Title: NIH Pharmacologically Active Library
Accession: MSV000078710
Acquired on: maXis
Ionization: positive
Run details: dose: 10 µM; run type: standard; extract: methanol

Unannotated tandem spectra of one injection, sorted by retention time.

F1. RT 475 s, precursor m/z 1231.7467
{"peak_list": [[357.197, 19], [369.204, 24], [459.213, 14], [567.373, 15], [569.365, 93], [570.371, 26], [685.431, 100], [686.443, 47], [687.421, 17], [687.433, 17], [703.411, 23], [954.515, 20], [954.542, 15], [955.550, 14], [994.567, 24], [1197.749, 18], [1198.772, 54], [1199.764, 38], [1200.761, 29], [1200.827, 20], [1228.839, 14], [1229.728, 20]]}

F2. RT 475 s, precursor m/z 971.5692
{"peak_list": [[219.175, 20], [259.167, 21], [302.181, 20], [369.203, 60], [371.223, 23], [429.225, 20], [459.231, 19], [460.234, 19], [473.243, 20], [537.392, 35], [647.380, 22], [685.425, 28], [703.422, 32], [720.421, 35], [721.412, 19], [733.435, 27], [734.419, 23], [734.456, 36], [923.572, 29], [938.586, 47], [939.589, 59], [971.583, 100]]}

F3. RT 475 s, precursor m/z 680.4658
{"peak_list": [[251.051, 7], [327.077, 15], [363.168, 11], [383.137, 50], [384.139, 17], [439.204, 70], [440.206, 26], [495.263, 100], [496.262, 30], [497.273, 17], [511.242, 11], [547.310, 7], [551.329, 55], [552.328, 23], [553.334, 7], [607.390, 42], [608.396, 32], [609.391, 25], [618.416, 8], [663.450, 13], [664.445, 8], [677.428, 14]]}

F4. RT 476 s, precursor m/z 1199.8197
{"peak_list": [[535.419, 2], [536.031, 2], [537.393, 100], [538.394, 35], [539.392, 10], [540.402, 2], [541.399, 3], [685.434, 39], [686.438, 31], [687.443, 7], [1196.771, 2], [1197.754, 3]]}

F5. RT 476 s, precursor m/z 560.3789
{"peak_list": [[116.918, 31], [120.090, 32], [162.055, 31], [163.108, 34], [165.064, 30], [190.127, 66], [201.160, 32], [218.122, 30], [241.202, 32], [254.131, 55], [265.127, 32], [305.159, 85], [316.107, 30], [337.228, 31], [388.238, 67], [393.315, 32], [448.262, 51], [500.359, 58], [500.394, 34], [501.376, 52], [558.377, 32], [560.377, 100]]}

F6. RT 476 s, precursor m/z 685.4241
{"peak_list": [[384.134, 1], [439.206, 1], [496.273, 1], [497.277, 1], [554.327, 1], [583.342, 1], [683.430, 1], [685.434, 100]]}

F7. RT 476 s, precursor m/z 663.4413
{"peak_list": [[251.046, 14], [327.079, 24], [328.079, 6], [363.175, 6], [383.141, 45], [384.143, 11], [385.142, 4], [439.201, 59], [440.205, 20], [441.198, 7], [495.265, 100], [496.266, 29], [497.266, 12], [551.131, 4], [551.327, 47], [552.331, 18], [553.331, 10], [607.392, 17], [608.398, 11], [661.359, 5], [661.414, 5], [661.509, 4]]}

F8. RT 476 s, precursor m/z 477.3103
{"peak_list": [[97.065, 18], [107.062, 18], [109.098, 16], [109.986, 18], [112.035, 19], [125.063, 43], [133.090, 17], [135.045, 27], [153.054, 100], [171.066, 38], [175.009, 18], [215.096, 17], [251.045, 26], [255.211, 19], [305.171, 22], [365.190, 47], [366.202, 17], [417.301, 29], [419.294, 17], [437.298, 34], [475.281, 17], [475.321, 39]]}

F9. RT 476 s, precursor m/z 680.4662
{"peak_list": [[135.118, 8], [327.075, 11], [383.139, 29], [384.133, 9], [439.201, 66], [440.196, 16], [441.198, 9], [463.544, 7], [472.795, 7], [495.264, 100], [496.268, 25], [497.273, 11], [551.328, 70], [552.328, 26], [553.320, 7], [607.385, 49], [608.402, 29], [609.384, 12], [663.453, 23], [664.454, 10], [677.425, 12], [680.457, 11]]}

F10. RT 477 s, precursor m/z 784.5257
{"peak_list": [[106.010, 6], [107.074, 13], [122.096, 100], [122.133, 5], [123.026, 5], [123.091, 19], [124.087, 29], [125.070, 5], [203.183, 4], [383.138, 6], [439.196, 14], [495.124, 5], [495.268, 16], [496.270, 9], [512.687, 6], [551.330, 15], [552.334, 9], [607.387, 11], [608.379, 6], [663.456, 5], [664.468, 5], [759.863, 5]]}

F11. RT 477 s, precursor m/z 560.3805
{"peak_list": [[95.083, 23], [107.048, 20], [121.067, 36], [181.115, 24], [183.898, 26], [209.115, 29], [218.121, 33], [220.173, 20], [236.127, 36], [292.304, 22], [336.131, 35], [388.240, 33], [448.268, 43], [472.358, 21], [493.063, 20], [500.365, 42], [501.384, 26], [541.487, 21], [551.327, 21], [557.468, 22], [558.486, 31], [560.388, 100]]}

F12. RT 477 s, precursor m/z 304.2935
{"peak_list": [[91.053, 36], [107.089, 30], [114.963, 23], [136.115, 40], [160.115, 41], [162.124, 26], [171.102, 30], [174.998, 30], [176.095, 36], [204.138, 29], [211.127, 39], [212.235, 97], [213.249, 31], [232.205, 33], [234.132, 27], [245.187, 29], [258.215, 28], [275.157, 24], [276.148, 26], [286.218, 25], [302.235, 23], [304.296, 100]]}

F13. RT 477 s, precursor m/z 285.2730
{"peak_list": [[103.098, 43], [130.076, 53], [159.064, 49], [171.102, 68], [176.106, 51], [181.093, 57], [184.115, 91], [185.114, 77], [186.089, 61], [186.127, 45], [190.155, 51], [194.869, 55], [197.113, 45], [200.111, 46], [204.866, 44], [212.141, 87], [214.125, 61], [220.879, 48], [224.143, 100], [227.138, 51], [230.866, 65], [269.086, 54]]}

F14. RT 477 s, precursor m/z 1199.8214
{"peak_list": [[243.125, 6], [265.958, 7], [276.900, 6], [293.701, 8], [296.734, 8], [412.778, 6], [469.209, 6], [508.159, 6], [533.472, 8], [537.395, 100], [538.402, 14], [539.197, 6], [539.394, 20], [540.401, 6], [541.482, 6], [545.166, 6], [603.381, 6], [620.188, 6], [685.434, 31], [686.447, 11], [687.426, 7], [778.482, 6]]}

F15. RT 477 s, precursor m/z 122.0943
{"peak_list": [[93.060, 4], [94.067, 15], [106.068, 31], [107.073, 68], [122.097, 100]]}

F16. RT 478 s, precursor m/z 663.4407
{"peak_list": [[147.118, 3], [251.048, 6], [307.111, 7], [327.074, 34], [328.078, 8], [363.165, 4], [383.138, 54], [384.143, 11], [385.143, 4], [439.202, 71], [440.205, 20], [441.205, 3], [495.266, 100], [496.268, 34], [497.268, 11], [551.329, 51], [552.330, 14], [553.340, 8], [607.388, 15], [608.394, 7], [609.395, 3], [663.432, 4]]}

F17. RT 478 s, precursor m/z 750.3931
{"peak_list": [[117.092, 6], [135.111, 6], [141.170, 7], [251.098, 6], [269.094, 8], [333.056, 7], [387.201, 8], [653.318, 12], [685.426, 11], [686.459, 6], [692.189, 7], [693.349, 18], [694.345, 27], [695.347, 11], [696.308, 8], [708.836, 6], [709.379, 100], [710.379, 51], [711.378, 63], [712.387, 18], [713.385, 9], [731.735, 6]]}

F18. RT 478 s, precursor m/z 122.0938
{"peak_list": [[88.901, 36], [94.063, 38], [106.063, 70], [107.073, 100], [122.093, 56]]}

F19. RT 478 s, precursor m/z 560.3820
{"peak_list": [[119.093, 45], [130.056, 50], [137.139, 41], [173.081, 47], [184.898, 46], [190.122, 42], [209.122, 45], [216.104, 44], [224.941, 42], [236.132, 55], [248.082, 42], [277.115, 41], [283.285, 62], [293.118, 42], [385.714, 54], [431.263, 43], [448.257, 100], [449.266, 53], [519.355, 64], [556.381, 44], [557.461, 64], [560.384, 61]]}

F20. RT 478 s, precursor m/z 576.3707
{"peak_list": [[59.927, 33], [109.863, 36], [122.096, 29], [188.095, 40], [238.080, 35], [242.956, 52], [296.183, 30], [359.293, 32], [361.155, 29], [363.292, 41], [369.211, 26], [385.152, 26], [399.820, 30], [489.837, 30], [504.898, 30], [537.419, 30], [542.363, 47], [560.534, 31], [573.368, 30], [573.532, 52], [574.457, 28], [576.370, 100]]}

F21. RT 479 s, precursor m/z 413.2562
{"peak_list": [[68.947, 44], [109.103, 61], [117.068, 70], [121.102, 100], [148.138, 52], [150.141, 69], [171.118, 39], [191.175, 37], [212.152, 60], [226.952, 61], [235.074, 52], [251.167, 46], [273.259, 40], [282.853, 49], [287.043, 34], [301.129, 46], [319.300, 36], [327.176, 42], [351.705, 39], [358.271, 34], [399.358, 45], [411.313, 37]]}

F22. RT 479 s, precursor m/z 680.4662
{"peak_list": [[147.119, 6], [251.043, 7], [307.110, 6], [327.080, 22], [363.174, 4], [383.140, 44], [384.139, 7], [439.203, 74], [440.204, 28], [441.205, 4], [495.266, 100], [496.271, 35], [497.273, 6], [551.328, 48], [551.412, 4], [552.327, 20], [553.340, 9], [607.391, 33], [608.388, 15], [663.448, 7], [664.462, 5], [677.441, 5]]}

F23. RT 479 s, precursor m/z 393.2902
{"peak_list": [[73.928, 18], [80.067, 23], [121.030, 24], [121.065, 21], [124.859, 24], [146.033, 21], [146.089, 16], [149.023, 100], [150.026, 40], [158.992, 15], [159.107, 16], [171.048, 19], [174.133, 18], [191.115, 24], [210.116, 17], [217.188, 16], [251.009, 24], [286.049, 21], [309.087, 21], [352.344, 24], [373.038, 19], [393.289, 24]]}

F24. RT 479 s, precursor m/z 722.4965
{"peak_list": [[383.141, 4], [439.202, 9], [440.208, 3], [495.266, 12], [496.268, 5], [551.328, 7], [552.330, 3], [607.388, 5], [608.388, 3], [685.435, 100], [686.438, 21]]}

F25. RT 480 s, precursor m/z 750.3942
{"peak_list": [[177.090, 10], [282.074, 10], [374.185, 10], [487.174, 10], [631.433, 13], [653.320, 13], [655.312, 10], [685.436, 57], [686.430, 19], [693.343, 26], [695.352, 10], [696.338, 11], [709.380, 100], [709.499, 11], [710.381, 70], [711.379, 91], [712.376, 22], [713.383, 16], [747.564, 10], [748.440, 12], [748.498, 11], [748.854, 10]]}

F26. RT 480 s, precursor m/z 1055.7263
{"peak_list": [[393.297, 72], [394.299, 17], [395.308, 3], [685.436, 100], [686.439, 48], [687.445, 13], [688.440, 3]]}

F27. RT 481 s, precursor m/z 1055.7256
{"peak_list": [[393.297, 53], [394.299, 12], [395.304, 2], [685.435, 100], [686.438, 41], [687.441, 10], [688.446, 2]]}

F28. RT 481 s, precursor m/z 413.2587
{"peak_list": [[92.114, 26], [147.069, 25], [149.138, 33], [158.097, 27], [172.109, 23], [176.984, 33], [178.970, 26], [179.991, 24], [189.013, 74], [198.120, 33], [203.104, 35], [208.107, 22], [229.083, 24], [246.186, 36], [298.235, 26], [301.138, 100], [302.153, 29], [303.257, 33], [371.329, 25], [406.731, 37], [411.276, 29], [413.263, 57]]}

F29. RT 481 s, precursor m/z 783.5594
{"peak_list": [[106.066, 2], [107.070, 3], [122.096, 52], [123.096, 6], [124.086, 11], [281.169, 3], [301.138, 10], [302.138, 4], [309.128, 2], [393.296, 100], [394.301, 19], [395.296, 3], [413.265, 55], [414.271, 13], [415.268, 3], [439.202, 5], [495.261, 11], [551.315, 4], [552.314, 2], [607.390, 5], [608.384, 3]]}

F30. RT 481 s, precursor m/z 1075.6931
{"peak_list": [[301.138, 4], [413.265, 37], [414.267, 14], [685.434, 100], [686.437, 54], [687.437, 13], [688.440, 2]]}

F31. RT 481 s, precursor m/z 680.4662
{"peak_list": [[251.053, 5], [307.112, 6], [327.081, 12], [363.168, 9], [383.141, 30], [384.139, 14], [439.203, 56], [440.203, 25], [441.212, 8], [495.264, 100], [496.267, 36], [497.271, 7], [551.327, 47], [552.329, 21], [553.334, 9], [554.342, 4], [607.388, 47], [608.390, 23], [663.445, 16], [664.454, 6], [677.440, 4], [677.476, 4]]}

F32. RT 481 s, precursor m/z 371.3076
{"peak_list": [[47.035, 15], [52.054, 15], [101.061, 29], [102.062, 20], [111.043, 100], [111.959, 14], [115.962, 14], [119.082, 16], [123.156, 14], [129.052, 73], [130.044, 16], [158.094, 19], [186.096, 18], [191.795, 16], [205.163, 14], [215.096, 16], [254.156, 16], [257.177, 20], [263.212, 13], [278.147, 14], [355.219, 21], [369.421, 14]]}

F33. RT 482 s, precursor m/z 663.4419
{"peak_list": [[147.116, 4], [251.046, 5], [307.108, 6], [327.077, 26], [328.083, 4], [363.172, 2], [383.139, 41], [384.142, 12], [385.146, 4], [439.202, 61], [440.205, 18], [441.207, 4], [495.265, 100], [496.267, 30], [497.271, 6], [551.324, 64], [552.328, 17], [553.331, 3], [607.391, 13], [608.394, 9], [609.398, 3], [661.454, 2]]}

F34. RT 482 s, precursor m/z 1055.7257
{"peak_list": [[149.024, 4], [393.296, 55], [394.298, 13], [395.302, 6], [685.433, 100], [686.436, 46], [687.438, 21]]}

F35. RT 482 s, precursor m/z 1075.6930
{"peak_list": [[301.139, 3], [411.319, 3], [413.263, 37], [413.320, 2], [413.449, 2], [414.267, 14], [414.429, 3], [415.281, 3], [607.401, 2], [663.445, 2], [685.432, 100], [686.437, 47], [687.433, 12], [688.439, 2]]}

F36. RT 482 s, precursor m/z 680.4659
{"peak_list": [[147.116, 4], [251.044, 6], [307.108, 5], [327.076, 17], [383.139, 34], [384.141, 13], [385.155, 6], [439.203, 79], [440.205, 27], [441.206, 11], [495.264, 100], [496.269, 40], [497.275, 12], [551.327, 83], [552.330, 35], [553.332, 11], [607.389, 60], [608.390, 22], [609.390, 6], [663.451, 23], [664.453, 13], [680.464, 9]]}

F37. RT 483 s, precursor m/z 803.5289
{"peak_list": [[69.083, 41], [111.963, 53], [123.090, 42], [134.984, 41], [136.111, 100], [137.107, 50], [138.101, 42], [144.062, 42], [318.191, 42], [387.217, 49], [429.186, 44], [466.806, 39], [566.355, 40], [608.247, 47], [609.269, 40], [648.443, 41], [664.322, 43], [664.335, 65], [681.282, 42], [685.416, 45], [757.505, 39], [777.060, 42]]}

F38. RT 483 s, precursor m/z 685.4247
{"peak_list": [[441.204, 100]]}

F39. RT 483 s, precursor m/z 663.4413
{"peak_list": [[147.114, 3], [251.045, 10], [307.111, 5], [327.078, 33], [328.080, 5], [363.170, 2], [383.140, 51], [384.143, 15], [385.145, 3], [439.202, 68], [440.204, 17], [441.207, 5], [495.265, 100], [496.266, 34], [497.271, 8], [551.326, 53], [552.330, 25], [553.335, 5], [607.387, 15], [608.391, 7], [663.448, 3]]}

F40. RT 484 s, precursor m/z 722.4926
{"peak_list": [[383.138, 4], [439.203, 7], [495.263, 11], [496.266, 4], [551.325, 6], [552.333, 3], [607.385, 7], [608.392, 3], [685.433, 100], [686.438, 19], [703.450, 2]]}

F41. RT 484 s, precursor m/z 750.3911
{"peak_list": [[253.085, 7], [269.095, 9], [495.259, 8], [582.242, 6], [631.428, 7], [637.271, 7], [638.301, 7], [653.286, 6], [653.321, 7], [685.430, 55], [686.433, 16], [691.402, 6], [693.346, 17], [694.341, 11], [695.337, 7], [697.335, 7], [709.377, 100], [710.382, 41], [711.378, 58], [712.383, 17], [713.351, 10], [746.811, 6]]}

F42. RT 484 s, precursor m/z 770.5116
{"peak_list": [[63.067, 7], [90.057, 7], [102.132, 8], [106.060, 10], [108.082, 100], [109.076, 27], [120.957, 7], [303.308, 6], [360.950, 6], [380.925, 6], [383.165, 6], [405.218, 6], [439.210, 9], [439.289, 7], [480.324, 6], [488.344, 6], [495.261, 10], [663.438, 8], [685.433, 22], [686.437, 7], [727.347, 9], [748.956, 6]]}

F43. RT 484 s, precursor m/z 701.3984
{"peak_list": [[299.056, 52], [327.078, 42], [339.267, 45], [341.025, 47], [366.199, 56], [370.175, 40], [385.237, 48], [432.776, 37], [438.267, 52], [468.502, 40], [481.297, 48], [495.376, 39], [511.290, 38], [553.192, 41], [569.385, 44], [625.403, 40], [645.361, 52], [646.321, 38], [685.432, 95], [699.428, 46], [699.461, 42], [701.405, 100]]}

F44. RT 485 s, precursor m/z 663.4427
{"peak_list": [[147.117, 4], [251.047, 8], [307.108, 5], [327.076, 25], [328.079, 5], [363.166, 3], [383.138, 52], [384.142, 12], [385.148, 4], [439.201, 71], [440.204, 20], [441.210, 2], [495.264, 100], [496.267, 33], [497.271, 7], [551.325, 57], [552.328, 19], [553.332, 4], [607.388, 14], [608.391, 8], [609.386, 2]]}

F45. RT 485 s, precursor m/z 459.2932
{"peak_list": [[95.048, 12], [116.131, 4], [131.887, 4], [132.088, 7], [135.088, 4], [141.010, 13], [142.020, 5], [147.116, 27], [155.999, 5], [159.022, 14], [169.025, 4], [174.135, 4], [211.227, 4], [235.050, 100], [236.052, 17], [248.093, 4], [291.114, 98], [291.161, 4], [292.117, 26], [293.119, 5], [347.174, 89], [348.177, 25]]}

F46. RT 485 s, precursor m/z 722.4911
{"peak_list": [[383.142, 4], [439.202, 11], [495.264, 12], [496.267, 4], [551.327, 8], [552.328, 3], [607.391, 6], [608.388, 4], [663.451, 2], [685.433, 100], [686.433, 18]]}

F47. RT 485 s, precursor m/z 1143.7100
{"peak_list": [[481.281, 25], [482.282, 7], [483.287, 2], [663.441, 3], [685.431, 100], [686.435, 49], [687.438, 14], [688.439, 3]]}

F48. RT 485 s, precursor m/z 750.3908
{"peak_list": [[269.101, 7], [387.199, 7], [495.257, 7], [551.337, 8], [632.430, 11], [662.432, 8], [685.430, 34], [686.426, 22], [691.422, 8], [692.409, 8], [693.342, 32], [694.353, 10], [695.327, 21], [696.350, 9], [709.379, 100], [710.379, 50], [711.371, 67], [712.377, 30], [714.414, 7], [719.461, 7], [721.384, 7], [747.538, 9]]}

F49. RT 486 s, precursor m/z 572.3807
{"peak_list": [[72.087, 55], [114.090, 57], [175.116, 83], [193.123, 62], [196.079, 56], [201.117, 60], [220.120, 59], [221.112, 54], [248.120, 100], [347.184, 60], [413.141, 54], [418.869, 68], [450.413, 59], [460.275, 85], [481.310, 67], [514.427, 61], [533.378, 59], [547.351, 56], [553.126, 57], [555.324, 59], [569.467, 77], [570.040, 68]]}

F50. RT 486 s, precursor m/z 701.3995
{"peak_list": [[57.918, 43], [111.116, 49], [122.096, 45], [184.886, 47], [193.155, 57], [228.143, 52], [239.150, 47], [243.115, 45], [243.187, 49], [299.052, 44], [355.076, 48], [383.797, 49], [422.257, 59], [439.188, 55], [456.189, 44], [551.332, 54], [588.323, 43], [589.290, 100], [618.413, 48], [644.364, 52], [685.430, 57], [699.550, 76]]}

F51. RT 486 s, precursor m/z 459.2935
{"peak_list": [[47.021, 3], [95.049, 8], [105.071, 4], [131.083, 4], [147.116, 11], [159.021, 5], [159.114, 4], [160.027, 4], [218.266, 4], [219.134, 4], [234.053, 4], [235.051, 100], [236.054, 17], [245.895, 4], [291.114, 73], [292.115, 29], [293.109, 4], [346.894, 3], [347.175, 59], [348.181, 16], [365.184, 5], [457.356, 6]]}

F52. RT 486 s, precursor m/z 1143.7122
{"peak_list": [[481.282, 28], [482.284, 7], [483.289, 2], [664.449, 2], [685.433, 100], [686.437, 41], [687.439, 13], [688.447, 3]]}

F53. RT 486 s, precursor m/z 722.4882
{"peak_list": [[383.137, 3], [439.203, 8], [440.203, 3], [495.264, 11], [496.265, 4], [551.326, 8], [607.391, 5], [608.389, 3], [663.443, 2], [685.433, 100], [686.438, 22]]}

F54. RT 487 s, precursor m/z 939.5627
{"peak_list": [[149.062, 8], [243.115, 8], [272.151, 8], [273.094, 7], [273.165, 10], [274.172, 12], [274.181, 16], [275.167, 10], [279.203, 7], [463.385, 8], [481.283, 100], [482.283, 28], [483.292, 11], [536.274, 8], [590.842, 9], [662.434, 11], [667.486, 9], [685.411, 13], [686.513, 8], [691.910, 20], [693.398, 12], [693.886, 8]]}

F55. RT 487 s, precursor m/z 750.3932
{"peak_list": [[183.071, 6], [315.052, 8], [315.064, 9], [333.065, 7], [387.210, 8], [523.222, 7], [535.303, 9], [647.412, 8], [648.426, 7], [685.433, 57], [686.428, 19], [691.402, 9], [693.341, 19], [694.353, 14], [695.332, 13], [696.347, 9], [709.378, 100], [710.374, 46], [711.379, 52], [712.384, 38], [713.382, 9], [714.369, 6]]}

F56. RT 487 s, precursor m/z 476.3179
{"peak_list": [[121.099, 21], [138.142, 25], [139.113, 16], [147.117, 15], [163.126, 18], [214.069, 17], [222.037, 17], [235.050, 38], [236.055, 18], [238.129, 18], [251.046, 34], [291.117, 75], [316.202, 17], [347.174, 100], [360.229, 19], [403.237, 16], [429.276, 18], [430.304, 21], [473.334, 34], [473.358, 17], [474.350, 20], [474.414, 17]]}

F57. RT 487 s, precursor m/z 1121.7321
{"peak_list": [[291.110, 14], [383.132, 12], [389.193, 11], [439.200, 17], [455.323, 13], [456.138, 12], [459.358, 12], [461.371, 18], [463.416, 15], [495.260, 90], [496.116, 11], [496.261, 34], [497.271, 14], [551.333, 61], [552.317, 39], [553.307, 15], [607.385, 53], [608.396, 20], [609.398, 19], [663.448, 100], [664.457, 42], [685.435, 11]]}

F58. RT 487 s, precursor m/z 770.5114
{"peak_list": [[104.850, 5], [108.080, 100], [109.076, 16], [110.063, 6], [128.950, 6], [438.288, 5], [439.188, 15], [439.272, 9], [465.203, 5], [495.253, 12], [496.271, 6], [551.320, 7], [552.325, 6], [607.380, 7], [663.476, 5], [664.417, 6], [685.427, 22], [686.429, 15], [712.129, 5], [712.522, 5], [727.395, 6], [729.356, 7]]}

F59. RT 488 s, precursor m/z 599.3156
{"peak_list": [[111.118, 8], [153.092, 8], [180.184, 10], [217.203, 8], [257.714, 9], [280.329, 7], [303.074, 8], [343.268, 10], [395.712, 8], [416.954, 9], [492.670, 9], [511.265, 8], [527.380, 7], [557.467, 11], [561.478, 8], [567.446, 13], [578.734, 10], [596.362, 8], [596.406, 7], [597.390, 8], [597.545, 8], [599.323, 100]]}

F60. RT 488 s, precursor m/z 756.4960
{"peak_list": [[47.918, 12], [69.951, 13], [94.066, 98], [231.185, 13], [426.260, 13], [497.279, 16], [533.353, 13], [562.861, 12], [649.292, 16], [649.431, 16], [685.438, 100], [686.436, 54], [687.444, 23], [692.396, 17], [692.432, 13], [696.343, 13], [711.360, 31], [711.387, 14], [711.402, 18], [712.385, 49], [713.385, 28], [754.273, 15]]}

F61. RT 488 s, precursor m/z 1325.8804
{"peak_list": [[366.014, 3], [383.149, 4], [383.861, 3], [414.349, 3], [439.202, 7], [440.194, 4], [481.967, 3], [495.268, 51], [496.267, 20], [497.273, 12], [551.330, 64], [552.329, 31], [553.331, 7], [554.334, 4], [607.391, 75], [608.396, 26], [609.395, 10], [609.539, 3], [663.451, 100], [664.461, 43], [665.448, 7], [665.459, 9]]}

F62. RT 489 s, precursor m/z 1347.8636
{"peak_list": [[647.422, 3], [683.924, 2], [685.433, 100], [686.437, 53], [687.438, 14], [691.420, 6]]}

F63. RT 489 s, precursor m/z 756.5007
{"peak_list": [[87.896, 13], [94.066, 100], [94.114, 14], [95.067, 23], [143.075, 13], [152.167, 15], [248.204, 13], [422.772, 14], [460.140, 14], [495.272, 20], [647.434, 17], [648.431, 13], [649.296, 13], [685.428, 63], [686.438, 55], [687.429, 27], [691.901, 13], [693.934, 12], [694.343, 13], [696.357, 13], [711.374, 16], [712.380, 65]]}
